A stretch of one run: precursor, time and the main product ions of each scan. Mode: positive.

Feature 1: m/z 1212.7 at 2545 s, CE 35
**above 10% of base peak** 989.4,992.7,1078.6,1106.7,1115.4,1172.6,1173.7,1175.1,1176.1,1185.1,1190.0,1191.7,1194.4,1198.1

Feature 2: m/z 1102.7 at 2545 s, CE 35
**above 10% of base peak** 644.7,819.4,874.4,964.0,992.2,1001.8,1024.9,1037.1,1042.7,1043.7,1048.5,1064.4,1081.0,1085.0

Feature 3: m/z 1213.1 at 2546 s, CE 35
**above 10% of base peak** 815.5,1032.9,1040.7,1058.5,1067.0,1092.6,1161.2,1167.1,1175.5,1185.4,1187.2,1188.5,1194.0,1196.2

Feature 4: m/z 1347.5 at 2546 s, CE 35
**above 10% of base peak** 937.5,992.8,994.0,1058.3,1221.9,1235.8,1296.6,1303.4,1307.3,1321.8,1322.8,1329.3,1330.9,1334.1

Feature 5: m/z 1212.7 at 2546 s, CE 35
**above 10% of base peak** 911.4,928.5,992.6,1058.7,1069.6,1114.6,1138.8,1143.0,1172.3,1173.5,1175.2,1188.8,1190.1,1196.8

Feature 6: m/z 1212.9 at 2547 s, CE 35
**above 10% of base peak** 928.7,989.4,992.8,1058.4,1059.1,1138.0,1151.0,1175.5,1186.8,1187.7,1189.2,1191.3,1192.3,1193.0

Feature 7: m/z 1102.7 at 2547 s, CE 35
**above 10% of base peak** 628.7,644.5,810.0,873.8,964.6,992.3,1036.4,1042.6,1053.4,1074.6,1078.6,1080.9,1085.7,1088.2

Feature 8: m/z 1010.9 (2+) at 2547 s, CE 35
**above 10% of base peak** 1938.5,1946.2,1980.0,1982.6,1985.5,1991.4,1993.9,1996.8
**below 10%** 1943.4,1944.7,1957.9,1961.2,1970.4,1972.0

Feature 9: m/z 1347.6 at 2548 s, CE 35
**above 10% of base peak** 1058.4,1240.7,1304.2,1305.3,1311.5,1315.1,1316.1,1318.4,1320.0,1323.0,1324.1,1328.3,1329.2,1330.6

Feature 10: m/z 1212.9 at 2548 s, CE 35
**above 10% of base peak** 986.0,992.6,1008.3,1058.2,1058.9,1078.4,1086.5,1175.5,1179.4,1182.3,1183.4,1186.8,1188.5,1197.3

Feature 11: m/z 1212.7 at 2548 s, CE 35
**above 10% of base peak** 963.2,1057.7,1058.6,1084.5,1086.9,1114.5,1167.5,1173.2,1175.9,1185.4,1190.1,1194.5,1196.8,1197.9

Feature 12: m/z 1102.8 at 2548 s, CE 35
**above 10% of base peak** 815.3,847.1,874.1,1036.5,1058.2,1067.6,1072.6,1076.1,1077.1,1077.9,1079.1,1084.1,1085.4,1087.3

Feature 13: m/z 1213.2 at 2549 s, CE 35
**above 10% of base peak** 652.4,873.6,929.0,1019.0,1058.2,1113.1,1175.4,1180.4,1187.2,1191.8,1194.2,1195.0,1196.6,1198.1

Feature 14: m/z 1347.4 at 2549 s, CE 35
**above 10% of base peak** 1193.0,1235.9,1306.0,1307.4,1308.5,1312.8,1316.5,1318.4,1319.9,1320.8,1323.2,1327.0,1328.4,1331.0

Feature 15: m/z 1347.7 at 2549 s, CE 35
**above 10% of base peak** 1240.7,1264.6,1270.0,1278.5,1310.5,1314.8,1316.8,1318.1,1319.9,1321.2,1323.4,1326.0,1328.9,1330.9

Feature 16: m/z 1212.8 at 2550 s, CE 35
**above 10% of base peak** 992.8,1030.8,1106.7,1139.4,1151.2,1160.8,1173.8,1175.1,1184.8,1186.7,1188.7,1190.2,1193.4,1197.7

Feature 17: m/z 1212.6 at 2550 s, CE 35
**above 10% of base peak** 959.6,989.3,992.5,1086.3,1113.3,1115.0,1175.2,1181.3,1182.6,1184.8,1186.6,1190.5,1193.8,1198.1

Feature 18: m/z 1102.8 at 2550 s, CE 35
**above 10% of base peak** 934.5,938.2,987.0,992.8,1027.6,1043.7,1060.5,1067.5,1073.5,1077.7,1081.5,1083.1,1084.0,1085.2

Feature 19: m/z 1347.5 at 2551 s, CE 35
**above 10% of base peak** 787.2,1058.8,1150.0,1252.7,1275.3,1280.9,1298.9,1303.9,1305.3,1317.2,1320.0,1321.3,1323.3,1327.1

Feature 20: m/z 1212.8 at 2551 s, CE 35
**above 10% of base peak** 928.7,1030.7,1058.2,1079.2,1087.0,1092.1,1103.1,1160.4,1172.3,1175.0,1186.6,1188.8,1190.5,1191.5

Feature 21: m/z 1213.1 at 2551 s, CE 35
**above 10% of base peak** 583.3,992.5,1059.5,1091.5,1161.0,1174.2,1176.2,1186.8,1191.9,1194.2,1195.0,1196.9,1197.7,1198.5

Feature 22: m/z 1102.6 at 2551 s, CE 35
**above 10% of base peak** 627.5,787.0,818.8,874.2,911.0,938.0,964.7,1036.7,1042.4,1043.7,1046.1,1065.8,1084.6,1085.3

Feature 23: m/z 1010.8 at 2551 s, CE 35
**above 10% of base peak** 442.4,726.6,760.6,766.1,861.2,866.4,883.9,908.5,910.3,925.5,955.4,956.6,993.2,996.5

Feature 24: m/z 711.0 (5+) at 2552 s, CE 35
**above 10% of base peak** 560.4,724.1,748.9,766.7,827.6,867.2,916.2,965.2,998.2,1022.0,1931.4,1976.3,1988.6,1995.7

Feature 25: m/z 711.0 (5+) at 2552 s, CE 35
**above 10% of base peak** 560.3,650.7,724.2,748.9,766.7,827.8,867.2,916.2,965.3,998.3,1022.0,1993.1
**below 10%** 687.3,1969.9

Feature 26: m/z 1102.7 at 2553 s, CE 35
**above 10% of base peak** 626.8,644.4,911.0,912.3,928.7,960.7,992.4,1027.7,1035.5,1036.2,1042.8,1077.5,1084.7,1085.6

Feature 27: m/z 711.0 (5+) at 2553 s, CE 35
**above 10% of base peak** 650.7,724.2,749.0,766.8,827.9,867.2,916.3,965.4,998.3,1022.1,1961.7,1979.8,1984.6,1996.1

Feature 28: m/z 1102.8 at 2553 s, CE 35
**above 10% of base peak** 583.4,644.7,743.8,874.2,974.2,1042.7,1044.7,1059.2,1065.9,1071.1,1073.5,1082.2,1083.7,1085.5

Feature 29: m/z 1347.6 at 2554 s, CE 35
**above 10% of base peak** 1181.6,1191.5,1204.1,1235.9,1236.7,1265.0,1271.7,1289.2,1298.6,1316.7,1317.6,1318.8,1323.4,1329.3

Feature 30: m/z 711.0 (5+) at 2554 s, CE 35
**above 10% of base peak** 560.4,650.7,724.2,749.0,766.7,827.8,867.3,916.3,965.0,965.6,998.3,1022.0,1919.0,1979.0

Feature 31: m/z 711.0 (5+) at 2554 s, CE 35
**above 10% of base peak** 489.4,560.4,650.6,724.2,748.9,766.7,827.7,867.1,916.1,965.2,998.2,1022.0,1864.2,1987.3

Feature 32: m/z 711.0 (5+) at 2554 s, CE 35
**above 10% of base peak** 560.3,650.8,724.2,749.0,766.8,791.2,827.8,867.3,916.3,964.9,965.6,998.4,1022.0,1987.8

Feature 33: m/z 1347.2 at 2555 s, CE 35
**above 10% of base peak** 1059.3,1236.4,1274.1,1283.4,1287.7,1300.8,1317.2,1320.7,1321.6,1325.1,1327.8,1330.3,1331.4,1332.1

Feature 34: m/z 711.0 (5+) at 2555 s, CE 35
**above 10% of base peak** 560.4,650.7,724.1,749.0,766.8,827.7,867.2,916.2,965.4,998.4,1022.1,1966.2,1979.0
**below 10%** 791.0

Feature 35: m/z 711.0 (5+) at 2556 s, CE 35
**above 10% of base peak** 560.4,650.6,724.2,748.9,766.6,827.8,867.1,916.2,965.2,998.3,1022.0,1910.3,1973.5,1993.5

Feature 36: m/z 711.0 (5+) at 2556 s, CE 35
**above 10% of base peak** 650.8,724.3,749.0,766.9,827.8,867.2,916.3,965.2,965.8,998.4,1022.1
**below 10%** 489.3,560.4,1996.0

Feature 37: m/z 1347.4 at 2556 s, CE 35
**above 10% of base peak** 1110.5,1201.2,1215.1,1235.4,1298.4,1301.2,1301.9,1315.9,1316.9,1318.3,1320.1,1323.1,1326.7,1330.6

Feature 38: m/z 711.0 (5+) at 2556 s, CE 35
**above 10% of base peak** 489.3,723.9,748.7,766.6,827.6,867.0,916.0,965.1,998.2,1021.8,1914.3
**below 10%** 560.3,650.6,687.3

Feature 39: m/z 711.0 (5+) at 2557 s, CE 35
**above 10% of base peak** 650.6,724.1,748.8,766.5,827.6,867.2,916.1,965.0,998.2,1021.7,1954.4,1984.1,1989.9,1993.5

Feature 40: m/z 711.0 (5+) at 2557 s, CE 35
**above 10% of base peak** 560.3,650.8,724.6,749.1,766.9,828.0,867.3,916.4,965.4,998.0,998.7,1021.8,1022.5,1973.3

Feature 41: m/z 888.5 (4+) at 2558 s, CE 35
**above 10% of base peak** 998.3,1022.0,1103.4
**below 10%** 489.3,560.3,916.3,965.3,1982.5

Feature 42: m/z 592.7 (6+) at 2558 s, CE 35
**above 10% of base peak** 550.0,579.5,583.1,613.6,620.7,650.6,687.4,724.3,748.9,762.5,766.8,916.4,965.6,1977.9

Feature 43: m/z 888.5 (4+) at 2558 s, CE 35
**above 10% of base peak** 998.2,1021.8,1103.2,1979.5
**below 10%** 489.3,560.4,965.2,1870.8,1897.3,1953.9,1996.1,1999.1

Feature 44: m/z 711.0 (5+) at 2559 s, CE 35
**above 10% of base peak** 724.0,748.8,766.6,827.7,867.1,916.0,965.0,998.2,1021.7,1913.3,1939.4,1976.5,1978.4,1999.7

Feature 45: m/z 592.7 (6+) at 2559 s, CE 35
**above 10% of base peak** 526.5,549.7,550.3,579.6,583.0,583.7,613.7,620.7,687.6,724.1,749.0,762.5,766.8,965.3

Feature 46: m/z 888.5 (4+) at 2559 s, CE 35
**above 10% of base peak** 965.2,998.3,1022.0,1103.4
**below 10%** 489.3,560.3,1979.7,1985.1

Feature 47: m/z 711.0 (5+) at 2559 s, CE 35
**above 10% of base peak** 560.3,650.8,687.4,724.3,749.1,767.0,827.9,867.3,916.2,916.8,965.6,998.4,1022.1
**below 10%** 1932.2

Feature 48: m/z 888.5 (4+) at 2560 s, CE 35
**above 10% of base peak** 998.1,1021.8,1103.2
**below 10%** 489.3,560.3,965.1,1977.1,1993.7

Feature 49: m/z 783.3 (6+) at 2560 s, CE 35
**above 10% of base peak** 583.0,620.8,647.2,650.9,817.0,851.9,902.3,946.7,965.5,984.3,1060.4,1968.1,1978.8,1996.1

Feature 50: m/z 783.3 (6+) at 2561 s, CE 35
**above 10% of base peak** 550.0,583.1,620.9,647.0,647.7,817.0,817.7,852.1,902.2,916.3,946.5,965.6,984.1,984.7

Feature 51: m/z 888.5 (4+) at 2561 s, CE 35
**above 10% of base peak** 965.2,998.3,1022.0,1103.4
**below 10%** 489.3,560.3,1971.3

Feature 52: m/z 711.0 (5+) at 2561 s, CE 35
**above 10% of base peak** 560.4,650.8,724.2,749.1,766.9,827.9,867.6,916.3,965.4,998.2,998.9,1021.6,1022.2,1989.3

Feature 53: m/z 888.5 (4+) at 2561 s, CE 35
**above 10% of base peak** 965.2,998.1,1021.8,1103.2,1990.8
**below 10%** 489.3,560.4,867.1,1872.7,1970.3,1971.8,1994.6

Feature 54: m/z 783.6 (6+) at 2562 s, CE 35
**above 10% of base peak** 583.0,620.7,646.9,817.3,851.8,852.4,902.3,916.2,946.5,984.1,984.7,1956.5,1962.8,1975.2

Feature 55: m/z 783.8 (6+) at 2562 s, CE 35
**above 10% of base peak** 550.0,582.9,620.6,647.1,817.3,851.7,852.4,902.1,916.1,946.7,965.8,984.6,1932.5,1982.4

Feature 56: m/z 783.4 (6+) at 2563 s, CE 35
**above 10% of base peak** 583.0,620.6,647.0,647.8,817.2,847.6,851.9,852.8,902.3,916.4,946.4,984.2,1964.0,1979.9

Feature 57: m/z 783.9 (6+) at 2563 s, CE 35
**above 10% of base peak** 550.1,582.9,620.8,647.3,817.2,847.7,851.9,852.5,946.7,965.4,984.5,1022.1,1060.2,1135.3

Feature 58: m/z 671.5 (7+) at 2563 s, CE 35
**above 10% of base peak** 550.1,583.2,599.4,613.6,620.8,650.8,687.5,724.2,749.0,817.2,818.1,916.3,946.6,984.4

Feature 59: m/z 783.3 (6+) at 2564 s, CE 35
**above 10% of base peak** 550.1,583.0,620.7,647.2,650.8,817.3,847.6,851.9,916.3,946.9,965.4,984.6,1017.4,1060.3

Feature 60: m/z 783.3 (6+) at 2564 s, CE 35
**above 10% of base peak** 583.0,620.6,647.2,817.2,847.4,852.2,902.4,916.2,946.6,984.6,1967.3,1971.4,1975.5,1991.2

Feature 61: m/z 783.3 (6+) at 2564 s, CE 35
**above 10% of base peak** 549.9,582.9,620.7,647.0,650.6,817.3,847.6,851.8,916.3,946.2,946.9,965.4,984.3,1996.2

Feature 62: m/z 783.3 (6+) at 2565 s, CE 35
**above 10% of base peak** 549.9,583.1,620.9,647.2,817.3,851.8,852.4,916.3,946.7,965.4,984.2,1923.5,1986.0,1999.0

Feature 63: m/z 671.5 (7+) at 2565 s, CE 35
**above 10% of base peak** 545.2,550.0,583.1,599.4,613.6,650.8,748.9,766.8,817.3,852.8,916.2,946.6,984.4,1977.4

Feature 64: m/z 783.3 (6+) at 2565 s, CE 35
**above 10% of base peak** 583.1,620.8,647.2,817.3,851.9,946.6,965.4,984.3,1906.9,1922.8,1927.7,1936.5,1951.4,1970.4

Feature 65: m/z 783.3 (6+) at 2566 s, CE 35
**above 10% of base peak** 583.1,620.7,647.0,817.1,851.7,852.4,916.2,946.6,984.4,1933.0,1953.5,1967.1,1985.3,1996.7

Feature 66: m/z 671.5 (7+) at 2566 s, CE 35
**above 10% of base peak** 549.9,583.1,599.3,613.7,650.7,749.0,766.7,817.3,946.5,1893.6,1932.4,1938.8,1965.0,1989.8

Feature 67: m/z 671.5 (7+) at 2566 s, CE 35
**above 10% of base peak** 550.2,583.4,599.4,613.6,724.2,749.0,817.2,946.7,984.4,1960.5,1971.5,1978.2,1987.0,1992.4

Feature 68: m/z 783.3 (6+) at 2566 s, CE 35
**above 10% of base peak** 583.1,620.8,647.0,647.8,749.1,817.3,852.1,902.2,916.4,946.9,984.3,1975.2,1984.8,1989.1

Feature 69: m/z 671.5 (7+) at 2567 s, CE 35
**above 10% of base peak** 545.2,549.9,582.9,599.3,613.6,650.9,724.3,749.0,817.0,817.7,852.7,946.4,1963.4,1969.5

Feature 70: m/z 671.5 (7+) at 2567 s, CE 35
**above 10% of base peak** 549.9,583.0,599.4,613.6,650.8,724.2,749.0,817.2,852.7,916.3,946.9,984.3,1961.9,1996.7

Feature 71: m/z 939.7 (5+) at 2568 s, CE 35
**above 10% of base peak** 647.2,916.5,965.4,998.2,998.9,1022.2,1081.3,1103.3,1135.2,1135.9,1178.6,1914.8,1968.4,1975.4

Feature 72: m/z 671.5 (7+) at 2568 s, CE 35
**above 10% of base peak** 545.3,549.9,582.9,599.2,613.6,749.0,817.0,817.7,852.8,916.2,946.5,1942.5,1963.5,1968.4

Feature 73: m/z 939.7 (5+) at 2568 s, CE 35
**above 10% of base peak** 647.0,647.7,917.6,965.3,998.4,1016.2,1021.7,1022.3,1103.3,1104.0,1135.7,1178.8,1973.3,1990.3

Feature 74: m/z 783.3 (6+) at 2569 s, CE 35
**above 10% of base peak** 583.1,620.8,647.2,650.7,817.2,847.6,851.9,852.9,916.2,946.6,965.5,984.6,1936.4,1998.5

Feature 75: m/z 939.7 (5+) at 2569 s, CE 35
**above 10% of base peak** 647.3,695.3,998.5,1016.3,1022.0,1022.8,1097.6,1103.5,1135.5,1179.1,1953.9,1988.6,1996.7,1998.4

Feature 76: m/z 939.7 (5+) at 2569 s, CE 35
**above 10% of base peak** 647.2,916.5,965.3,998.4,1016.2,1022.2,1097.4,1103.2,1103.9,1135.4,1980.1,1991.3,1995.6,1998.1

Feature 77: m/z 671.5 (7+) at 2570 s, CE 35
**above 10% of base peak** 545.1,550.0,583.0,599.4,613.6,687.3,748.9,817.2,852.5,946.6,965.2,984.2,1853.7,1939.5

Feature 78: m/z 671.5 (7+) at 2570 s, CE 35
**above 10% of base peak** 545.3,550.0,583.1,599.5,613.6,650.8,687.6,724.2,749.0,767.0,817.3,946.7,984.3,1997.0

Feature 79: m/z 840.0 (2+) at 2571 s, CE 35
**above 10% of base peak** 652.5,734.0,1059.6,1060.7,1303.7,1435.8
**below 10%** 244.2,620.5,766.9,1223.7,1436.9

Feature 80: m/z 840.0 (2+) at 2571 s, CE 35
**above 10% of base peak** 652.6,734.1,767.3,1059.6,1060.6,1303.7,1304.8,1435.8,1436.8
**below 10%** 244.0,620.4,718.5,725.3,1223.8

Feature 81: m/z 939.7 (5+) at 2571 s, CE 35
**above 10% of base peak** 647.1,916.8,965.2,998.6,1022.1,1103.2,1103.8,1135.5,1178.7,1928.0,1963.9,1971.5,1981.5,1997.4

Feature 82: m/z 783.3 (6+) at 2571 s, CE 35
**above 10% of base peak** 550.0,583.1,621.1,647.1,817.0,817.8,847.6,852.2,916.3,946.8,984.3,1954.5,1976.2,1991.8

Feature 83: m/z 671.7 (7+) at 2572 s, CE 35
**above 10% of base peak** 545.2,550.1,583.0,599.3,613.5,748.9,766.8,817.2,852.7,946.5,965.3,1939.3,1944.6,1996.3

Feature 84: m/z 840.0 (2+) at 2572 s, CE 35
**above 10% of base peak** 652.6,734.2,1059.5,1060.6,1303.7,1435.8,1436.8
**below 10%** 244.2,530.7,620.3,718.8,767.0,1223.8,1304.7

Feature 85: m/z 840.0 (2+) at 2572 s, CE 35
**above 10% of base peak** 652.4,734.0,1059.6,1060.6,1303.6,1435.8
**below 10%** 244.1,530.4,620.4,653.2,767.0,1223.8,1436.9

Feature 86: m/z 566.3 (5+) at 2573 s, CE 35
**above 10% of base peak** 495.7,606.4,643.5,660.5,687.1,693.3,731.8,908.9,1904.2,1959.7,1963.7,1971.0,1978.5,1990.2

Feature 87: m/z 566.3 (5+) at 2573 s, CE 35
**above 10% of base peak** 376.6,495.6,529.5,642.8,643.9,660.2,660.8,687.1,693.3,731.9,908.8,1921.3,1980.5,1998.3

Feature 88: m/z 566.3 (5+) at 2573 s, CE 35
**above 10% of base peak** 495.7,596.9,606.3,643.6,660.5,673.8,693.6,731.5,908.9,1971.4,1985.1,1989.5,1994.8
**below 10%** 686.9

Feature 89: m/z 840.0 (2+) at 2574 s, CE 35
**above 10% of base peak** 652.6,734.2,1059.6,1060.6,1303.7,1435.8,1436.8
**below 10%** 244.2,620.3,718.7,767.2,815.3,1061.7,1304.7

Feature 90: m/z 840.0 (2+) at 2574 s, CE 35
**above 10% of base peak** 652.4,734.0,1059.5,1303.8,1435.8,1436.9
**below 10%** 244.2,530.4,620.4,766.9,1060.7,1223.9

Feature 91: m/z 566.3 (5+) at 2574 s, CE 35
**above 10% of base peak** 426.1,495.7,606.3,641.2,643.6,660.2,660.8,692.9,693.6,731.6,908.9,1950.0,1975.5,1993.3

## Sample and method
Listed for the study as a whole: food metagenome, blank sample
Mass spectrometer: LTQ-FT (Thermo Fisher Scientific)
This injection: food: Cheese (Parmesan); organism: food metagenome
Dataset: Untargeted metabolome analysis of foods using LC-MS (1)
